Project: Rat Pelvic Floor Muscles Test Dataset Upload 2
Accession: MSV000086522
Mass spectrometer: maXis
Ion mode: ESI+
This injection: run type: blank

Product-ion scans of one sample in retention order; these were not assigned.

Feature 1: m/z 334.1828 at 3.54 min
Mass: 105.033; 149.058; 150.061; 151.065; 203.106
RA: 28; 100; 12; 3; 3

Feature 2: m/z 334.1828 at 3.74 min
Mass: 105.033; 106.037; 123.040; 138.069; 139.072; 149.058; 150.060
RA: 22; 9; 3; 3; 6; 100; 15

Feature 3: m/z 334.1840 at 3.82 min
Mass: 105.032; 149.058; 150.061
RA: 15; 100; 13

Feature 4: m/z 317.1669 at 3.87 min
Mass: 97.063; 105.033; 149.058; 150.062
RA: 4; 31; 100; 18

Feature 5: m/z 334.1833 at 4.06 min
Mass: 97.066; 105.033; 123.080; 149.058; 150.064; 195.088; 236.131; 247.135
RA: 4; 32; 7; 100; 13; 4; 3; 5

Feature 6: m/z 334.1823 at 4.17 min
Mass: 97.066; 105.032; 149.059; 150.063
RA: 4; 22; 100; 15

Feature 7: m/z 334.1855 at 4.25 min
Mass: 95.085; 99.041; 105.033; 113.056; 149.059; 150.062; 195.091
RA: 3; 4; 27; 4; 100; 13; 4

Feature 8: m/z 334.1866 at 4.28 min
Mass: 97.064; 105.034; 106.037; 123.079; 139.071; 149.058; 150.062; 277.135
RA: 5; 26; 4; 9; 4; 100; 8; 4

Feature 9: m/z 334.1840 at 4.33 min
Mass: 81.069; 95.083; 97.064; 101.058; 105.032; 109.062; 111.077; 131.071; 149.058; 150.063
RA: 3; 5; 3; 3; 13; 4; 5; 6; 100; 10

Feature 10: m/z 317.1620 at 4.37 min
Mass: 95.084; 105.033; 111.042; 123.078; 137.096; 149.058; 150.063
RA: 7; 34; 5; 5; 6; 100; 12

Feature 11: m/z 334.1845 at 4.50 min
Mass: 95.088; 101.058; 105.033; 111.044; 111.079; 123.080; 149.058; 150.062; 167.069; 169.085; 221.112; 277.143
RA: 4; 4; 30; 5; 5; 7; 100; 23; 4; 5; 4; 5

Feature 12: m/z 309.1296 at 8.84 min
Mass: 60.044; 121.060; 123.041; 123.081; 127.077; 181.081; 251.122; 256.263; 307.152
RA: 38; 67; 63; 100; 28; 81; 28; 55; 57

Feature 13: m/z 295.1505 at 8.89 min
Mass: 60.047; 95.083; 107.085; 123.041; 123.081; 123.116; 131.084; 133.100; 161.133; 163.071; 177.088; 179.067; 235.097; 237.110; 293.137; 295.153
RA: 63; 32; 33; 94; 38; 43; 41; 34; 35; 37; 48; 35; 36; 100; 97; 50

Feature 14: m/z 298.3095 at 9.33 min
Mass: 83.085; 97.100; 107.086; 109.100; 111.082; 119.087; 121.100; 123.080; 123.116; 125.095; 133.100; 137.056; 140.982; 149.133; 151.105; 209.080; 298.310
RA: 10; 8; 6; 16; 6; 12; 5; 19; 7; 6; 5; 5; 8; 5; 9; 7; 100

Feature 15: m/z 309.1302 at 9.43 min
Mass: 60.047; 72.082; 85.102; 95.085; 113.060; 121.061; 123.040; 123.080; 137.093; 139.080; 149.053; 179.065; 181.081; 193.079; 195.099; 207.131; 237.108; 249.107; 251.123; 253.138; 307.148; 309.128
RA: 38; 30; 45; 52; 36; 63; 73; 52; 37; 28; 33; 43; 71; 44; 31; 30; 31; 37; 38; 38; 100; 78

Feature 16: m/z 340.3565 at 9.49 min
Mass: 60.046; 72.081; 83.086; 85.101; 86.060; 95.084; 97.064; 97.101; 111.078; 123.079; 133.099; 135.117; 142.122; 149.132; 155.065; 181.079; 183.061; 209.075; 284.293; 285.298; 338.341; 340.356
RA: 3; 3; 3; 2; 2; 3; 2; 4; 2; 4; 2; 4; 2; 3; 2; 2; 2; 7; 5; 2; 100; 16

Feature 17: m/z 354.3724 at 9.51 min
Mass: 60.045; 71.086; 74.060; 88.076; 102.091; 109.100; 116.107; 121.101; 123.040; 123.080; 123.116; 125.098; 137.095; 149.129; 158.153; 209.079; 223.097; 284.293; 285.296; 286.300; 352.363; 354.373
RA: 3; 1; 1; 3; 2; 1; 1; 1; 1; 1; 1; 1; 1; 1; 1; 1; 1; 48; 9; 1; 1; 100

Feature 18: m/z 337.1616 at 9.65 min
Mass: 85.103; 93.068; 97.099; 107.085; 121.059; 123.039; 123.081; 128.105; 156.139; 163.070; 193.084; 209.077; 221.115; 265.104; 277.138; 277.177; 279.155; 284.295; 335.147; 335.180; 335.220; 337.160
RA: 39; 48; 44; 60; 62; 56; 82; 42; 41; 52; 98; 48; 47; 48; 87; 47; 63; 100; 58; 71; 70; 89

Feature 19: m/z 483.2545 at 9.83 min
Mass: 109.101; 123.040; 123.079; 123.117; 124.087; 137.056; 163.073; 179.067; 179.104; 181.083; 193.081; 195.089; 197.078; 209.075; 223.092; 235.130; 237.108; 239.087; 255.117; 295.147; 353.192; 483.254
RA: 22; 100; 28; 17; 23; 22; 21; 19; 23; 28; 27; 54; 39; 26; 23; 21; 37; 25; 28; 27; 22; 25

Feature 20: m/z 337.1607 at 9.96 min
Mass: 81.070; 83.085; 109.099; 121.061; 121.099; 123.040; 123.080; 125.095; 137.095; 137.131; 147.118; 149.130; 192.994; 193.083; 209.078; 249.145; 251.122; 277.137; 335.147; 335.180; 335.217; 337.160
RA: 43; 68; 100; 70; 74; 63; 82; 53; 43; 42; 40; 40; 41; 51; 96; 61; 48; 68; 80; 78; 69; 69

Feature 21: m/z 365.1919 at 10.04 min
Mass: 60.046; 95.085; 109.099; 121.063; 137.057; 137.093; 179.067; 181.080; 193.083; 209.077; 221.113; 223.094; 235.125; 237.109; 277.137; 284.288; 305.144; 305.169; 307.153; 363.175; 363.219; 365.194
RA: 48; 50; 83; 40; 62; 40; 67; 69; 99; 44; 49; 78; 43; 90; 38; 55; 49; 47; 47; 100; 59; 90

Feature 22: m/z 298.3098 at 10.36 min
Mass: 83.086; 88.076; 95.086; 99.044; 102.089; 109.063; 109.101; 111.041; 111.080; 119.083; 121.100; 123.079; 125.057; 135.079; 137.096; 139.074; 151.109; 153.091; 165.090; 179.106; 181.083; 298.309
RA: 6; 6; 9; 7; 9; 11; 5; 5; 7; 7; 7; 13; 5; 7; 7; 5; 6; 5; 5; 6; 5; 100

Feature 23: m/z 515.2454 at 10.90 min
Mass: 121.062; 123.041; 137.056; 153.050; 163.071; 165.050; 179.067; 179.103; 181.081; 183.062; 193.081; 195.090; 197.077; 209.076; 211.092; 223.092; 237.109; 239.123; 255.120; 267.120; 269.133; 325.159
RA: 21; 100; 40; 18; 18; 20; 22; 18; 63; 20; 21; 63; 52; 36; 27; 21; 39; 19; 62; 22; 20; 20

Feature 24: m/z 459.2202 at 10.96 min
Mass: 74.098; 121.062; 123.040; 137.056; 138.062; 139.072; 165.051; 179.107; 181.082; 183.061; 193.083; 195.095; 197.078; 237.108; 251.123; 253.107; 253.138; 255.120; 256.126; 267.117; 269.134; 329.158
RA: 21; 27; 100; 56; 18; 19; 17; 16; 48; 60; 34; 21; 45; 27; 18; 23; 18; 81; 15; 17; 35; 25

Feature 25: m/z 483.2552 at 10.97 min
Mass: 121.062; 123.041; 137.056; 177.089; 179.068; 179.103; 181.083; 183.062; 193.082; 195.094; 209.078; 223.091; 237.111; 251.124; 253.138; 255.120; 267.119; 277.139; 279.119; 295.152; 351.177; 483.257
RA: 23; 100; 33; 21; 19; 26; 50; 17; 18; 37; 32; 24; 29; 19; 20; 22; 23; 18; 19; 26; 24; 20

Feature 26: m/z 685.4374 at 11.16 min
Mass: 123.041; 137.055; 179.102; 181.081; 183.061; 195.095; 197.076; 209.078; 223.092; 237.108; 251.125; 253.103; 253.140; 255.118; 267.119; 311.145; 325.160; 329.155; 369.188; 381.192; 683.598; 685.437
RA: 2; 2; 1; 1; 1; 1; 2; 1; 1; 1; 1; 1; 1; 2; 1; 1; 1; 1; 1; 1; 2; 100

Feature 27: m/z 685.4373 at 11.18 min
Mass: 123.041; 137.055; 179.066; 181.082; 193.082; 195.095; 197.077; 209.078; 223.093; 237.109; 253.103; 255.120; 267.121; 311.146; 325.161; 329.156; 341.155; 369.187; 381.187; 385.183; 683.594; 685.437
RA: 2; 1; 1; 1; 1; 1; 1; 1; 1; 1; 1; 1; 1; 1; 1; 1; 1; 1; 1; 1; 1; 100

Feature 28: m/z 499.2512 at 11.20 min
Mass: 121.063; 123.041; 137.056; 165.050; 179.103; 181.082; 183.061; 193.082; 195.098; 197.076; 209.077; 223.093; 235.128; 237.109; 251.090; 251.125; 253.102; 255.118; 295.152; 369.187; 497.234; 497.270
RA: 18; 100; 33; 22; 36; 68; 34; 19; 37; 38; 45; 28; 26; 35; 22; 28; 29; 47; 28; 29; 18; 20

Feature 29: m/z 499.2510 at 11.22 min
Mass: 121.061; 123.041; 137.056; 179.067; 179.104; 181.083; 183.062; 195.097; 197.078; 209.078; 211.091; 223.094; 237.108; 251.124; 253.104; 255.120; 267.120; 295.150; 309.166; 311.145; 497.272; 499.249
RA: 31; 100; 50; 33; 32; 53; 30; 58; 34; 31; 22; 34; 48; 26; 22; 58; 21; 29; 22; 22; 23; 26

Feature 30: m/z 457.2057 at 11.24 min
Mass: 74.097; 121.061; 123.040; 137.056; 139.075; 165.053; 179.067; 181.083; 183.061; 193.083; 195.098; 197.078; 209.078; 223.094; 237.110; 251.122; 253.104; 255.118; 267.120; 269.139; 295.151; 329.159
RA: 27; 34; 100; 65; 21; 26; 21; 39; 50; 23; 27; 34; 39; 33; 29; 21; 20; 56; 26; 29; 16; 22

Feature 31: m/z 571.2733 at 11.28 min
Mass: 123.040; 137.055; 179.066; 179.102; 181.082; 195.095; 197.077; 209.078; 211.092; 223.092; 237.109; 251.125; 253.105; 253.142; 255.121; 267.119; 295.149; 309.165; 311.144; 313.161; 329.157; 569.296
RA: 100; 55; 31; 26; 64; 48; 58; 45; 41; 26; 36; 38; 29; 29; 38; 27; 27; 28; 27; 45; 35; 30

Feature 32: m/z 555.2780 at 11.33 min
Mass: 121.060; 123.041; 137.055; 179.065; 181.082; 193.081; 195.094; 197.078; 209.078; 211.093; 221.115; 223.091; 237.110; 251.126; 255.119; 267.116; 293.133; 295.113; 295.150; 309.130; 311.146; 313.160
RA: 19; 100; 36; 22; 51; 21; 35; 21; 20; 18; 19; 20; 24; 23; 24; 17; 18; 23; 27; 19; 17; 17

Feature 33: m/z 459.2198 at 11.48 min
Mass: 74.097; 121.060; 123.041; 137.056; 164.078; 179.066; 181.082; 183.061; 193.082; 197.077; 197.114; 209.078; 210.080; 211.091; 223.091; 237.109; 251.126; 253.104; 255.119; 269.134; 329.156; 457.238
RA: 23; 15; 100; 54; 9; 14; 22; 27; 10; 34; 10; 20; 9; 12; 14; 17; 12; 12; 53; 33; 23; 13

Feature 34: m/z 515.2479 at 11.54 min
Mass: 74.096; 121.061; 123.041; 124.042; 137.057; 139.071; 181.083; 183.062; 193.082; 195.096; 197.077; 209.077; 235.128; 237.108; 251.126; 253.103; 255.121; 267.117; 269.135; 311.150; 325.160; 513.264
RA: 23; 20; 100; 16; 57; 20; 70; 23; 17; 63; 46; 36; 18; 30; 25; 16; 40; 20; 18; 22; 26; 21

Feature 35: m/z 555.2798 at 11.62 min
Mass: 123.040; 137.056; 163.072; 177.089; 179.067; 181.082; 183.062; 193.082; 195.096; 197.077; 209.075; 221.114; 223.094; 235.129; 237.109; 251.124; 255.121; 295.152; 311.144; 313.160; 553.298; 555.281
RA: 100; 47; 29; 24; 33; 64; 27; 26; 45; 39; 39; 22; 45; 29; 38; 33; 32; 34; 24; 19; 25; 28

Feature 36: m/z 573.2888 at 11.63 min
Mass: 123.041; 137.056; 179.067; 179.103; 181.083; 193.083; 195.098; 197.077; 209.076; 211.094; 221.117; 237.110; 253.103; 253.141; 255.118; 283.114; 295.153; 311.146; 313.161; 325.164; 329.159; 573.286
RA: 100; 65; 33; 25; 64; 33; 58; 44; 39; 20; 19; 33; 30; 19; 43; 24; 23; 34; 34; 18; 29; 21

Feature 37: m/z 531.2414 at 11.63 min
Mass: 123.041; 137.056; 165.052; 179.067; 179.107; 181.082; 183.062; 193.083; 195.097; 197.075; 209.077; 211.092; 237.108; 253.104; 255.117; 267.120; 283.117; 325.162; 529.261; 529.369; 529.425; 529.456
RA: 100; 50; 16; 21; 17; 43; 20; 24; 21; 48; 39; 23; 24; 14; 68; 25; 14; 22; 18; 20; 19; 16

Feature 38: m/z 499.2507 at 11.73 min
Mass: 74.097; 121.060; 123.041; 137.056; 179.066; 181.083; 183.062; 193.083; 195.097; 197.076; 209.076; 223.094; 235.130; 237.109; 253.106; 255.119; 283.110; 295.150; 309.169; 369.196; 497.240; 499.251
RA: 18; 18; 100; 44; 32; 66; 18; 19; 50; 34; 26; 27; 18; 45; 19; 26; 16; 30; 17; 19; 26; 23

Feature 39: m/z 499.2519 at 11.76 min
Mass: 121.062; 123.041; 137.056; 165.052; 179.103; 181.082; 183.062; 193.081; 195.097; 197.078; 209.076; 221.115; 223.093; 235.128; 237.108; 251.123; 253.141; 255.119; 267.121; 295.151; 497.236; 499.251
RA: 16; 100; 38; 19; 29; 54; 21; 19; 33; 21; 33; 17; 28; 18; 39; 28; 19; 48; 18; 26; 22; 16

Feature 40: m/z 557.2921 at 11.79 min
Mass: 121.062; 123.041; 137.056; 177.085; 179.067; 181.082; 193.083; 195.098; 197.077; 209.079; 211.093; 223.091; 237.108; 253.105; 255.119; 269.134; 281.135; 295.152; 311.147; 313.162; 329.157; 555.280
RA: 24; 100; 45; 24; 32; 60; 26; 29; 38; 36; 25; 32; 40; 22; 38; 19; 19; 21; 19; 28; 18; 21

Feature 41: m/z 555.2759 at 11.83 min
Mass: 123.041; 137.057; 163.073; 179.065; 181.082; 193.082; 195.093; 197.079; 209.077; 221.114; 223.094; 235.129; 237.108; 251.122; 253.102; 255.118; 267.121; 295.149; 311.146; 313.162; 323.141; 555.276
RA: 100; 29; 15; 17; 40; 25; 24; 28; 34; 17; 32; 17; 33; 23; 23; 24; 21; 27; 22; 23; 14; 21

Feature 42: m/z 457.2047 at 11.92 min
Mass: 74.097; 121.062; 123.040; 137.056; 163.073; 179.067; 181.081; 183.061; 193.083; 195.099; 197.077; 209.079; 223.093; 237.110; 251.122; 253.138; 255.119; 267.118; 269.135; 325.160; 329.159; 455.222
RA: 20; 22; 100; 47; 13; 24; 32; 26; 13; 21; 38; 33; 18; 16; 13; 19; 49; 20; 40; 20; 18; 12

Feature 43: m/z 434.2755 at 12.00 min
Mass: 74.097; 123.039; 123.079; 161.094; 163.071; 165.050; 175.030; 181.084; 191.069; 193.084; 197.084; 205.083; 209.077; 223.087; 247.130; 277.138; 307.149; 375.219; 431.237; 431.279; 431.347; 432.268
RA: 100; 26; 16; 7; 9; 10; 8; 8; 7; 7; 8; 8; 17; 9; 7; 10; 8; 10; 10; 15; 19; 12

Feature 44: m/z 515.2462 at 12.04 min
Mass: 121.062; 123.041; 137.056; 165.052; 181.082; 193.080; 195.097; 197.077; 209.075; 211.093; 237.109; 251.125; 255.120; 267.119; 269.133; 285.130; 295.151; 311.148; 325.161; 513.226; 513.268; 515.251
RA: 24; 100; 38; 16; 66; 22; 35; 29; 17; 20; 35; 19; 43; 22; 15; 14; 16; 13; 23; 12; 15; 16
